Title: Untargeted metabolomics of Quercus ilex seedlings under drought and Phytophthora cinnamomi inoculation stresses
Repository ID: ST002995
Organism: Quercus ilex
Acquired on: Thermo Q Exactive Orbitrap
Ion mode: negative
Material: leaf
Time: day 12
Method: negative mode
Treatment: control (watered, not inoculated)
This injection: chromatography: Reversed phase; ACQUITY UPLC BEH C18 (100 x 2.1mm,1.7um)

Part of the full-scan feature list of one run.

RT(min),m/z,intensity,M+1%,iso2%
7.72,443.228,1.2e6,30,-
7.72,469.228,1.2e6,24,-
7.72,631.222,9.6e5,-,-
7.72,565.265,8.9e5,-,-
7.72,529.227,7.1e5,-,-
7.72,421.208,6.8e5,-,-
7.73,301.165,3.8e6,17,-
7.73,577.286,2.5e6,27,-
7.73,613.190,2.2e6,-,-
7.73,551.249,1.2e6,33,-
7.73,563.307,7.2e5,36,-
7.73,557.260,6.9e5,-,-
7.73,599.307,6.1e5,32,-
7.73,645.274,5.2e5,-,-
7.75,110.976,3.6e6,-,-
7.75,579.174,3.3e6,37,-
7.75,483.201,2.6e6,21,47
7.75,629.204,2.0e6,25,-
7.75,567.338,1.6e6,-,-
7.75,565.159,1.3e6,25,-
7.75,731.291,1.1e6,51,-
7.75,553.286,9.4e5,29,-
7.75,551.172,8.2e5,-,-
7.75,635.327,8.0e5,-,-
7.75,631.296,6.6e5,-,-
7.75,685.285,6.5e5,-,-
7.75,521.332,5.9e5,-,-
7.75,577.265,5.8e5,-,-
7.75,209.082,5.4e5,-,-
7.75,559.205,5.3e5,-,-
7.75,621.273,4.9e5,-,-
7.76,112.981,2.6e6,-,-
7.76,523.239,1.6e6,29,-
7.76,89.024,1.2e6,-,-
7.76,503.250,5.1e5,-,-
7.76,780.044,5.0e5,81,-
7.76,537.291,4.8e5,-,-
7.77,495.187,4.6e6,28,-
7.77,315.181,4.1e6,19,-
7.77,383.168,2.6e6,21,-
7.77,78.959,1.8e6,-,-
7.77,549.255,1.3e6,31,-
7.77,491.231,1.3e6,35,-
7.77,629.280,9.3e5,35,-
7.77,112.419,7.0e5,-,-
7.77,271.155,6.8e5,-,-
7.77,609.180,5.8e5,-,-
7.79,569.223,4.0e6,29,-
7.79,567.244,1.8e6,-,-
7.79,637.211,9.1e5,29,-
7.79,337.163,7.3e5,-,-
7.79,799.188,5.2e5,31,-
7.80,429.174,4.0e6,20,-
7.80,173.118,3.8e6,-,-
7.80,110.976,3.6e6,-,-
7.80,537.234,2.8e6,29,-
7.80,351.157,5.9e5,-,-
7.80,402.213,5.9e5,-,-
7.80,241.106,5.6e5,-,-
7.81,683.289,1.3e6,43,-
7.81,511.254,6.3e5,26,-
7.81,237.113,5.1e5,-,-
7.83,597.291,3.7e6,40,-
7.83,529.226,3.0e6,27,-
7.83,601.322,2.0e6,27,-
7.83,539.250,1.4e6,32,-
7.83,375.166,1.3e6,19,-
7.83,215.129,9.3e5,-,-
7.83,415.233,8.4e5,-,-
7.83,665.279,6.9e5,35,-
7.84,513.233,4.4e6,29,-
7.84,581.221,1.0e6,20,-
7.84,503.211,6.4e5,-,-
7.84,481.229,5.4e5,-,-
7.85,469.229,2.9e6,22,-
7.85,435.224,1.1e6,20,-
7.85,631.202,9.4e5,34,-
7.85,836.585,5.3e5,72,-
7.87,567.338,2.0e6,26,-
7.87,465.234,8.5e5,-,-
7.87,523.239,7.8e5,-,-
7.87,483.186,5.7e5,-,-
7.88,739.166,3.4e6,46,12
7.88,221.947,2.6e6,5,-
7.88,280.898,7.8e5,-,-
7.90,481.171,9.8e5,-,-
7.90,695.400,9.2e5,-,-
7.90,373.259,5.3e5,-,-
7.91,575.231,2.2e6,27,-
7.91,235.926,1.8e6,-,-
7.91,587.249,1.2e6,29,-
7.91,633.255,9.4e5,-,-
7.91,559.216,7.4e5,-,-
7.92,405.285,3.2e6,-,-
7.92,555.223,5.8e5,-,-
7.92,491.231,5.7e5,-,-
7.94,585.215,9.6e5,-,-
7.94,523.275,7.0e5,-,-
7.95,481.229,3.7e6,20,-
7.95,525.233,3.6e6,25,-
7.95,677.150,3.3e6,36,10
7.95,791.143,1.3e6,37,-
7.95,375.166,1.2e6,-,-
7.95,637.284,9.3e5,32,-
7.95,549.216,9.0e5,-,-
7.95,613.192,7.5e5,-,-
7.95,615.206,5.4e5,-,-
7.96,571.275,2.9e6,29,-
7.96,112.982,2.4e6,-,-
7.96,513.231,1.1e6,32,-
7.96,459.273,7.8e5,19,-
7.96,769.176,7.7e5,54,-
7.96,457.207,6.1e5,-,-
7.96,427.158,6.1e5,-,-
7.96,735.323,5.6e5,32,-
7.96,359.171,5.1e5,-,-
7.98,493.247,2.1e6,32,-
7.98,577.286,1.8e6,32,-
7.98,543.280,1.6e6,29,-
7.98,114.990,1.6e6,-,-
7.98,607.275,8.7e5,37,-
7.98,521.332,7.7e5,30,-
7.98,397.272,7.6e5,25,35
7.98,635.327,6.2e5,-,-
7.99,557.260,4.7e6,32,-
7.99,739.166,3.7e6,42,12
7.99,567.338,2.2e6,27,-
7.99,577.265,1.5e6,32,-
7.99,601.250,1.2e6,-,-
7.99,625.247,1.1e6,30,-
7.99,563.307,5.7e5,-,-
8.00,603.302,6.1e5,-,-
8.00,853.159,5.5e5,-,-
8.02,193.087,1.6e6,-,-
8.02,483.244,1.5e6,21,23
8.02,479.155,1.2e6,31,-
8.02,565.322,9.4e5,39,-
8.02,307.080,7.6e5,-,-
8.03,361.186,3.8e6,17,-
8.03,305.082,8.6e5,-,-
8.03,637.322,8.3e5,36,-
8.03,353.233,7.1e5,-,-
8.03,579.280,5.2e5,-,-
8.04,183.139,3.4e6,12,-
8.04,495.244,2.1e6,30,-
8.04,317.098,2.0e6,-,-
8.04,509.238,1.8e6,-,-
8.04,325.105,1.5e6,-,-
8.04,347.087,8.2e5,-,-
8.04,377.181,8.0e5,-,-
8.04,385.085,7.7e5,-,-
8.04,797.172,6.4e5,46,-
8.04,311.081,4.8e5,-,-
8.06,551.343,1.1e6,33,-
8.06,619.331,5.4e5,34,-
8.07,669.310,2.1e6,34,-
8.07,617.242,1.6e6,22,-
8.07,473.273,1.1e6,34,-
8.07,571.239,1.1e6,40,-
8.07,310.163,9.7e5,-,-
8.07,505.302,8.8e5,32,-
8.07,699.299,4.9e5,-,-
8.08,395.205,9.9e5,18,-
8.08,579.242,9.7e5,28,-
8.08,357.264,9.5e5,-,-
8.08,639.338,8.2e5,29,-
8.08,595.275,7.8e5,43,-
8.08,597.197,7.3e5,46,-
8.08,113.558,5.5e5,-,-
8.10,112.981,2.5e6,-,-
8.10,459.223,9.6e5,24,-
8.11,113.557,7.0e5,-,-
8.11,563.307,6.8e5,33,-
8.11,112.418,6.7e5,-,-
8.12,569.260,1.3e6,30,-
8.12,841.198,9.5e5,47,-
8.14,539.249,2.2e6,30,-
8.14,695.400,1.7e6,42,-
8.14,781.177,1.4e6,46,-
8.14,571.276,1.1e6,27,-
8.14,763.388,1.1e6,38,-
8.14,607.237,5.6e5,35,-
8.14,685.285,4.9e5,41,-
8.15,495.244,2.2e6,-,-
8.17,110.976,4.0e6,-,-
8.17,213.149,2.0e6,-,-
8.17,557.260,1.4e6,-,-
8.17,587.249,1.1e6,42,-
8.17,581.296,6.7e5,35,-
8.17,633.254,6.1e5,-,-
8.18,445.244,2.7e6,25,-
8.18,389.291,2.0e6,24,-
8.18,541.265,1.1e6,-,-
8.18,559.276,7.0e5,36,-
8.18,721.328,6.1e5,36,-
8.21,669.385,1.0e6,-,-
8.21,429.212,9.0e5,-,-
8.21,671.401,6.4e5,43,-
8.22,611.268,1.3e6,29,-
8.22,251.129,5.1e5,-,-
